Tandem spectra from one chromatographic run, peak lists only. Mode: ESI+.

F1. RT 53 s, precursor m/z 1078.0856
#Product m/z | I %
156.9105 | 30
157.0843 | 100
158.0846 | 43
315.1734 | 29
598.8730 | 24
622.8535 | 15
658.7907 | 15
662.8533 | 17
672.6598 | 19
743.6678 | 24
791.9204 | 16
823.1301 | 37
840.4213 | 21
882.0726 | 19
943.9753 | 15
945.0322 | 15
969.3563 | 17
988.8881 | 20
1034.4738 | 19
1039.9604 | 19
1056.9149 | 24
1074.7101 | 20

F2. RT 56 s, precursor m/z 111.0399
#Product m/z | I %
82.0196 | 44
88.0255 | 38
97.0254 | 34
99.0123 | 100
100.0186 | 46
106.0412 | 10

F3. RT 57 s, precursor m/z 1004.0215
#Product m/z | I %
219.0599 | 25
291.8697 | 23
299.1003 | 23
365.0698 | 16
586.0124 | 17
646.8398 | 21
676.9565 | 28
706.4052 | 16
787.5911 | 14
896.8829 | 21
903.8685 | 14
912.7889 | 18
914.8622 | 16
918.7566 | 25
926.6187 | 17
940.6255 | 12
943.9897 | 100
945.0024 | 23
945.9861 | 15
946.1023 | 12
959.0419 | 12
1000.7764 | 17

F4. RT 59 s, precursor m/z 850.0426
#Product m/z | I %
175.9814 | 20
248.9117 | 21
250.9199 | 27
256.9641 | 22
340.9158 | 19
353.9657 | 18
359.9515 | 15
421.9890 | 17
451.9551 | 23
544.9442 | 21
561.9669 | 16
588.9417 | 17
692.8810 | 21
795.3926 | 19
802.1741 | 24
807.1138 | 17
808.0002 | 100
808.1533 | 19
808.9867 | 18
809.0191 | 28
847.9473 | 15
850.0471 | 26

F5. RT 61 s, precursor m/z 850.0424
#Product m/z | I %
157.0823 | 43
227.0849 | 38
227.9365 | 30
245.9349 | 29
328.9576 | 40
341.9405 | 36
342.9448 | 35
359.9462 | 37
389.9951 | 33
421.9276 | 37
451.9456 | 30
461.0005 | 27
478.9230 | 40
675.9861 | 45
738.0836 | 33
808.0015 | 100
808.1362 | 35
809.0225 | 51
810.0248 | 37
828.4083 | 40
830.7443 | 35
850.0428 | 73

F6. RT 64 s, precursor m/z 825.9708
#Product m/z | I %
205.0109 | 52
256.9195 | 49
281.9769 | 75
316.8698 | 64
322.9319 | 67
337.8907 | 53
357.8999 | 47
359.9035 | 59
378.9063 | 77
424.9917 | 62
470.9303 | 56
480.5124 | 78
484.8361 | 100
559.2510 | 52
580.3523 | 49
581.9338 | 48
582.9221 | 59
591.0712 | 61
693.9535 | 56
695.9194 | 48
748.9574 | 49
763.7898 | 56

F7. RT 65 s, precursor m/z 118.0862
#Product m/z | I %
116.9747 | 18
117.9788 | 17
118.0864 | 100
118.1105 | 4

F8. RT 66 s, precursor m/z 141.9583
#Product m/z | I %
105.8468 | 28
117.9680 | 62
120.0477 | 100

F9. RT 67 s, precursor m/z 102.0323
#Product m/z | I %
88.0329 | 57
90.5254 | 81
97.0297 | 62
99.5339 | 100

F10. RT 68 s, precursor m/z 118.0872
#Product m/z | I %
116.9682 | 32
118.0853 | 100

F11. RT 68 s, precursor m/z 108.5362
#Product m/z | I %
78.0012 | 56
81.0430 | 70
87.0026 | 100
89.9645 | 91

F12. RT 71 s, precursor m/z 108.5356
#Product m/z | I %
87.0008 | 87
89.9589 | 75
90.9534 | 100
94.8931 | 46
97.8555 | 82

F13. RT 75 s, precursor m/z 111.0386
#Product m/z | I %
74.9727 | 25
79.0157 | 33
87.0037 | 51
87.9676 | 31
88.0221 | 37
89.8721 | 7
96.0078 | 100
97.0309 | 32
99.0100 | 39

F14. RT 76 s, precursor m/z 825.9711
#Product m/z | I %
265.8991 | 40
274.9574 | 43
284.8984 | 31
348.9753 | 34
435.1036 | 45
454.9763 | 32
470.9429 | 30
523.9563 | 31
541.2284 | 35
546.8713 | 34
582.0676 | 35
582.9409 | 33
583.9348 | 40
607.3527 | 30
618.9251 | 53
674.0367 | 39
693.9380 | 39
694.4251 | 52
778.0905 | 46
781.0266 | 31
822.0349 | 42
825.9641 | 100

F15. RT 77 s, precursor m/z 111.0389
#Product m/z | I %
74.9709 | 36
87.0036 | 47
97.0291 | 50
99.0158 | 100
100.0341 | 76
100.1279 | 30

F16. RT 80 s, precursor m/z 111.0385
#Product m/z | I %
79.0139 | 85
87.0045 | 75
96.0136 | 100
99.0135 | 53
100.0285 | 69
102.0346 | 78
108.8496 | 22

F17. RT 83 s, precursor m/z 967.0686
#Product m/z | I %
158.9665 | 15
227.0758 | 11
248.9116 | 10
290.0417 | 24
292.9164 | 11
518.2023 | 10
535.0904 | 11
536.7471 | 15
544.5634 | 10
624.9337 | 14
632.9802 | 13
675.9838 | 10
697.6191 | 13
789.9775 | 11
790.0247 | 11
790.9916 | 13
850.5826 | 11
920.7090 | 11
921.8217 | 12
922.0018 | 100
923.0079 | 31
923.0992 | 14

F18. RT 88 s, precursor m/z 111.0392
#Product m/z | I %
87.0026 | 21
88.0235 | 64
97.0273 | 100
99.0112 | 63
99.0250 | 46
107.9349 | 21

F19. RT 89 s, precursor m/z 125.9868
#Product m/z | I %
90.0173 | 92
98.0364 | 100
99.0052 | 78
108.9576 | 88

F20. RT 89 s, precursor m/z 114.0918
#Product m/z | I %
102.0166 | 17
114.0919 | 100

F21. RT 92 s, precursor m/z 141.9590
#Product m/z | I %
85.0610 | 49
88.9567 | 96
95.0849 | 81
102.0347 | 74
107.0816 | 66
125.0957 | 100

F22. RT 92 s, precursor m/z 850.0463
#Product m/z | I %
227.9264 | 32
248.9117 | 31
269.9373 | 23
286.9120 | 21
335.9968 | 24
351.9489 | 33
360.9299 | 29
448.9500 | 21
519.8918 | 26
543.9607 | 28
564.9632 | 31
646.4149 | 22
676.0099 | 27
678.9541 | 29
710.9136 | 23
736.1191 | 23
794.4341 | 23
808.0001 | 100
809.0125 | 23
809.0470 | 23
847.9689 | 23
850.0438 | 22

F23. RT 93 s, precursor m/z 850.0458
#Product m/z | I %
266.9245 | 14
291.9442 | 14
299.9223 | 16
319.9451 | 16
337.1018 | 18
359.9410 | 23
411.9464 | 16
442.8297 | 15
471.0337 | 14
471.9747 | 17
472.9382 | 13
507.1032 | 16
509.2318 | 19
636.9628 | 14
655.9771 | 14
675.9785 | 14
712.1862 | 13
793.7786 | 16
807.6728 | 14
807.9962 | 100
808.9978 | 16
850.0536 | 50

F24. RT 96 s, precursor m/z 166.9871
#Product m/z | I %
84.9612 | 40
91.4356 | 5
130.9712 | 58
166.9875 | 100

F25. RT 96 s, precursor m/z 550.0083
#Product m/z | I %
115.9600 | 28
133.9685 | 100
217.0666 | 47
220.9499 | 50
335.0283 | 32
351.0024 | 45
357.0242 | 52
367.3599 | 39
368.0231 | 50
371.0344 | 32
401.1167 | 34
404.8519 | 37
407.7490 | 35
425.0163 | 41
433.9023 | 44
466.1316 | 29
474.7386 | 41
491.0408 | 30
504.0282 | 29
508.9763 | 44
526.0063 | 43
538.4944 | 50

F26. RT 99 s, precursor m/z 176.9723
#Product m/z | I %
80.0279 | 58
90.1116 | 5
100.0027 | 41
107.0836 | 50
113.9585 | 41
114.9453 | 32
128.9542 | 41
134.9874 | 81
140.8822 | 32
141.9555 | 49
145.9889 | 60
147.9675 | 40
153.9685 | 32
158.0080 | 34
158.9590 | 47
159.9693 | 100
160.0738 | 45

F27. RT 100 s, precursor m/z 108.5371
#Product m/z | I %
89.5069 | 73
90.9457 | 24
97.5135 | 36
98.0167 | 34
98.5116 | 100
98.5291 | 40
99.5321 | 42

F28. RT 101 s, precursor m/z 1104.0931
#Product m/z | I %
183.0997 | 100
542.2139 | 19
612.0502 | 32
619.0092 | 36
676.9041 | 34
715.6437 | 18
781.6878 | 27
804.7205 | 16
821.0377 | 15
897.9957 | 24
922.0124 | 29
933.0918 | 49
943.9896 | 33
946.8537 | 21
1006.0461 | 30
1042.9686 | 18
1045.1912 | 21
1055.9645 | 19
1057.5607 | 18
1064.8265 | 21
1086.0330 | 32
1086.3540 | 26

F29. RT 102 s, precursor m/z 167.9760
#Product m/z | I %
84.9602 | 59
85.9617 | 38
102.9685 | 44
111.0445 | 53
116.9058 | 23
121.0275 | 44
124.0843 | 14
125.0605 | 30
131.9283 | 20
144.9602 | 35
148.9775 | 31
149.9618 | 46
151.0129 | 42
151.0951 | 100

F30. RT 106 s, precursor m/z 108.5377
#Product m/z | I %
87.0016 | 24
97.5145 | 24
98.5131 | 100
98.6693 | 6
99.1854 | 24
99.5163 | 18
101.1411 | 11
105.2056 | 2

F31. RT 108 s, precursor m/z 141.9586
#Product m/z | I %
97.0647 | 94
106.0084 | 81
106.9603 | 80
120.0521 | 100
123.0745 | 89
124.0911 | 81
125.0562 | 72

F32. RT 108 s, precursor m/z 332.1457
#Product m/z | I %
149.0580 | 100
171.9619 | 4
218.9657 | 30
247.1335 | 52
259.2092 | 24
265.2546 | 29
284.1274 | 32
294.9069 | 32
314.1931 | 24
315.1283 | 40

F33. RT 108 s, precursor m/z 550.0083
#Product m/z | I %
115.9578 | 28
131.9741 | 33
133.9684 | 31
154.0969 | 34
321.9252 | 37
340.9414 | 28
357.2308 | 29
402.7946 | 26
404.0003 | 40
405.1799 | 26
458.8902 | 35
478.9187 | 34
482.8028 | 33
497.4888 | 49
507.1749 | 43
509.5280 | 39
520.1821 | 52
526.4166 | 37
526.9949 | 100
527.4910 | 42
538.4990 | 34
548.1183 | 31

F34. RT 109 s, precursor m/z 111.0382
#Product m/z | I %
87.0025 | 52
88.0243 | 77
90.0098 | 45
91.0292 | 58
96.0098 | 47
99.0121 | 100
100.0305 | 61

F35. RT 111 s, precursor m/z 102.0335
#Product m/z | I %
79.0168 | 91
83.0508 | 35
88.0248 | 100

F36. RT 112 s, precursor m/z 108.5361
#Product m/z | I %
96.0079 | 21
97.5136 | 21
98.5118 | 100
98.7918 | 6
101.4352 | 7

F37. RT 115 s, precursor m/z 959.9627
#Product m/z | I %
204.0869 | 40
225.1061 | 24
236.9037 | 41
487.0665 | 47
561.1033 | 30
563.0181 | 27
565.3507 | 29
608.8726 | 43
655.9975 | 19
667.8271 | 21
674.6512 | 22
726.7053 | 31
756.0847 | 34
769.0729 | 48
786.0238 | 28
790.0026 | 34
807.6729 | 39
836.6852 | 31
934.6353 | 29
949.9641 | 27
957.9952 | 19
959.9669 | 100

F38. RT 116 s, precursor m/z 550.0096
#Product m/z | I %
214.0807 | 72
249.1627 | 60
251.3105 | 8
331.2185 | 68
337.1054 | 71
344.9283 | 53
361.9352 | 56
393.1145 | 35
431.1363 | 69
453.9552 | 54
488.0674 | 75
523.0013 | 25
526.7405 | 17
526.9838 | 100
527.1284 | 38
527.4960 | 78
533.0876 | 40
537.0007 | 69
539.4957 | 65

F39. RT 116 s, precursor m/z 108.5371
#Product m/z | I %
85.3675 | 18
87.0044 | 18
90.9458 | 22
91.3614 | 7
96.0079 | 21
97.5194 | 25
98.5123 | 100
98.5627 | 3

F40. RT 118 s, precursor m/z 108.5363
#Product m/z | I %
87.0034 | 51
88.1990 | 3
89.5088 | 24
89.9589 | 27
96.0079 | 32
97.5154 | 86
98.5117 | 100

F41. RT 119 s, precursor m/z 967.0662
#Product m/z | I %
217.0432 | 13
230.9205 | 15
256.9704 | 16
320.9380 | 16
321.8646 | 22
328.8423 | 14
574.0051 | 15
670.9697 | 13
677.9703 | 10
707.0656 | 13
732.3324 | 20
739.4724 | 15
774.1478 | 11
774.9001 | 7
789.9972 | 12
800.7164 | 16
922.0049 | 100
923.0255 | 41
924.0302 | 16
925.1061 | 7
934.7144 | 10
952.4657 | 12

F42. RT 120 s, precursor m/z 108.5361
#Product m/z | I %
84.3165 | 33
90.9496 | 46
97.5136 | 44
98.0167 | 52
98.5119 | 100
99.2071 | 8
99.2665 | 24
105.1627 | 10

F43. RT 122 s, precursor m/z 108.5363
#Product m/z | I %
87.0028 | 22
97.5214 | 27
98.5125 | 100
99.5142 | 25
102.1310 | 6

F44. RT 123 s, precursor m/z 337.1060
#Product m/z | I %
85.1068 | 12
136.0680 | 22
195.9424 | 27
203.9476 | 26
233.0822 | 39
239.1240 | 25
241.1047 | 22
247.2427 | 30
289.1148 | 18
299.0449 | 38
321.1443 | 24
321.2833 | 33
328.7664 | 27
335.1772 | 18
337.1079 | 100

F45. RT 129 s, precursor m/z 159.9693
#Product m/z | I %
94.9608 | 51
97.9675 | 19
130.9666 | 57
131.9731 | 50
141.9552 | 47
159.9687 | 100

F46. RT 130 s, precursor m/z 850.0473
#Product m/z | I %
114.1028 | 32
216.9493 | 27
235.9805 | 26
241.1387 | 24
265.1152 | 31
319.1205 | 34
327.0133 | 27
329.9750 | 28
342.9225 | 30
349.0458 | 27
391.9327 | 34
427.9307 | 48
583.9731 | 25
628.7361 | 39
675.9786 | 28
715.5905 | 30
728.0936 | 26
808.0069 | 100
808.9972 | 66
809.9791 | 28
847.9177 | 33
850.0476 | 42

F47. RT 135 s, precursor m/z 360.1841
#Product m/z | I %
105.0325 | 44
133.1024 | 14
163.0787 | 100
167.0681 | 32
167.0959 | 30
168.1614 | 24
175.0964 | 37
181.0531 | 45
198.1162 | 34
215.2341 | 4
271.2092 | 58
275.0168 | 22
303.1465 | 32
316.0492 | 28
326.0220 | 26
331.2113 | 47
343.1252 | 27
352.9005 | 37

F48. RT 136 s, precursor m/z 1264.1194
#Product m/z | I %
271.1045 | 31
329.9679 | 25
343.1133 | 70
373.0166 | 21
381.1267 | 19
385.0799 | 22
487.0446 | 34
501.1436 | 27
510.8435 | 21
541.9781 | 27
661.0478 | 20
671.8556 | 22
729.9028 | 23
779.0559 | 33
886.0208 | 23
922.0007 | 27
939.2233 | 24
943.9893 | 100
944.9991 | 26
966.7770 | 20
1021.6874 | 21
1067.5922 | 21

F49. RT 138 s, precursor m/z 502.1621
#Product m/z | I %
137.0602 | 37
179.0723 | 39
203.0403 | 31
209.0123 | 29
236.9619 | 27
244.0834 | 35
251.9695 | 27
270.0483 | 21
275.0795 | 26
283.1597 | 27
303.1257 | 25
317.0785 | 38
363.0365 | 26
366.1681 | 31
395.1114 | 42
457.9240 | 39
474.1408 | 28
496.8992 | 35
499.7926 | 27
500.1749 | 21
500.2505 | 31
502.1608 | 100

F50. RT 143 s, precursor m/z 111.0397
#Product m/z | I %
77.9994 | 67
87.0100 | 55
98.9499 | 18
99.0118 | 100
99.0329 | 57
105.0139 | 41

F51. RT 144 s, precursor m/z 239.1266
#Product m/z | I %
112.0860 | 83
117.0886 | 77
151.0960 | 42
163.0731 | 50
169.0235 | 78
181.0490 | 56
193.1890 | 91
221.1360 | 89
223.1240 | 95
239.1235 | 100

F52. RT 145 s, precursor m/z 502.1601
#Product m/z | I %
118.0931 | 68
222.0325 | 46
245.1466 | 53
245.1684 | 85
261.0621 | 56
280.0870 | 82
283.1361 | 76
327.1499 | 51
390.0577 | 44
416.0516 | 57
442.9843 | 100
458.9197 | 47
459.2519 | 69
497.4485 | 35
499.1747 | 93

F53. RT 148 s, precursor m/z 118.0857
#Product m/z | I %
93.4749 | 19
118.0856 | 100

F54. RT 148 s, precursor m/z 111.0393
#Product m/z | I %
87.0025 | 82
90.9494 | 4
91.0253 | 43
95.9259 | 15
96.0077 | 42
97.0291 | 46
99.0110 | 100
99.1080 | 16
102.0345 | 63
105.0138 | 48
108.0215 | 13

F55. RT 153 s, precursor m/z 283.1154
#Product m/z | I %
90.0003 | 65
123.1406 | 17
127.0739 | 96
132.9969 | 38
165.0464 | 47
203.1054 | 71
210.1346 | 62
221.2247 | 44
224.1050 | 71
229.0482 | 66
246.0408 | 92
249.1250 | 100
260.9081 | 75
265.1380 | 66
267.1389 | 53
268.0722 | 43
276.8925 | 29
283.1178 | 80

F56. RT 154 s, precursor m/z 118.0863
#Product m/z | I %
98.9538 | 24
118.0869 | 100

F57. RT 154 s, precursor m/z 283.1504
#Product m/z | I %
129.9607 | 19
133.0611 | 26
135.8896 | 14
185.1240 | 24
199.0070 | 25
215.0882 | 16
227.0968 | 19
247.2459 | 17
255.0460 | 37
260.9755 | 11
265.1378 | 23
265.2577 | 24
266.1067 | 29
266.1553 | 24
267.1909 | 14
277.0877 | 11
283.1523 | 100

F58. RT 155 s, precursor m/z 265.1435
#Product m/z | I %
115.0369 | 82
115.0711 | 39
119.0846 | 66
130.0491 | 65
145.0656 | 52
147.0813 | 70
149.0552 | 68
159.0843 | 36
159.1144 | 47
160.0863 | 68
183.0660 | 60
187.1064 | 74
204.0754 | 45
213.1073 | 21
231.1263 | 100
247.1302 | 40
247.2240 | 40
249.2065 | 73

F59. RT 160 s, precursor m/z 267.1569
#Product m/z | I %
84.0902 | 29
105.0730 | 27
115.0731 | 22
115.9598 | 57
133.9683 | 38
135.0773 | 27
174.8964 | 31
176.0234 | 31
209.1184 | 36
227.0038 | 32
231.1555 | 41
245.0999 | 10
249.1429 | 40
267.1530 | 100

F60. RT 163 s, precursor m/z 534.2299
#Product m/z | I %
122.9223 | 43
137.0587 | 100
140.0670 | 51
167.0774 | 65
175.9893 | 54
179.0744 | 54
179.0919 | 64
223.0795 | 59
225.0852 | 48
231.0533 | 45
260.0098 | 43
271.0933 | 82
273.0905 | 54
297.1882 | 65
301.1768 | 51
317.1245 | 52
393.1066 | 56
422.1604 | 48
429.2849 | 62
451.1761 | 52
493.5945 | 50
515.1479 | 64

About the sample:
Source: Homo sapiens
Acquired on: maXis
Time: week 8
Method: C18 positive ESI, maXis Q-TOF
Clinical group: healthy
Treatment: personal products resumed
Material: skin swab, Armpit
Study: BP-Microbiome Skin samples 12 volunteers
